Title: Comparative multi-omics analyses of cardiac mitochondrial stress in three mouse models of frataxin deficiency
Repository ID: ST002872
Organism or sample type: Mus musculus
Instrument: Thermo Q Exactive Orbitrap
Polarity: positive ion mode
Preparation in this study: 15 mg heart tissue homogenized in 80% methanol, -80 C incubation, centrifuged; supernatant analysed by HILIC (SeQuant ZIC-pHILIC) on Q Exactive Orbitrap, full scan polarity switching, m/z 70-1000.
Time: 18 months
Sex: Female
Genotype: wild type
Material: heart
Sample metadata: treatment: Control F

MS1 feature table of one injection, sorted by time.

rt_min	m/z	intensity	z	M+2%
10.75	187.108	1.0e5	-	-
10.75	318.130	9.0e4	-	-
10.75	362.165	8.6e4	-	-
10.75	225.054	8.2e4	-	-
10.75	72.081	7.8e4	-	-
10.75	178.050	7.0e4	-	-
10.75	333.086	6.7e4	-	-
10.75	291.155	6.5e4	-	-
10.75	157.097	6.4e4	-	-
10.75	128.082	6.2e4	-	-
10.75	163.087	6.2e4	-	-
10.75	192.102	5.5e4	-	-
10.77	194.118	2.4e5	-	-
10.77	179.064	2.1e5	-	-
10.77	138.066	1.9e5	-	-
10.77	247.129	1.7e5	-	-
10.77	147.062	9.9e4	-	-
10.77	184.097	9.1e4	-	-
10.77	273.108	9.0e4	-	-
10.77	279.093	7.4e4	-	-
10.77	332.146	6.6e4	-	-
10.77	147.039	5.6e4	-	-
10.79	170.058	3.7e5	-	-
10.79	187.071	2.2e5	-	-
10.79	358.164	1.4e5	-	-
10.79	382.172	1.4e5	-	-
10.79	200.023	1.1e5	-	-
10.79	84.081	9.6e4	-	-
10.79	119.060	8.8e4	-	-
10.79	180.066	7.9e4	-	-
10.79	173.092	7.0e4	-	-
10.79	163.050	7.0e4	-	-
10.79	158.118	6.7e4	-	-
10.79	153.102	6.2e4	-	-
10.81	116.034	3.6e5	-	-
10.81	349.117	3.2e5	-	-
10.81	158.081	1.4e5	-	-
10.81	157.061	1.2e5	-	-
10.81	304.096	1.0e5	-	-
10.81	212.084	9.7e4	-	-
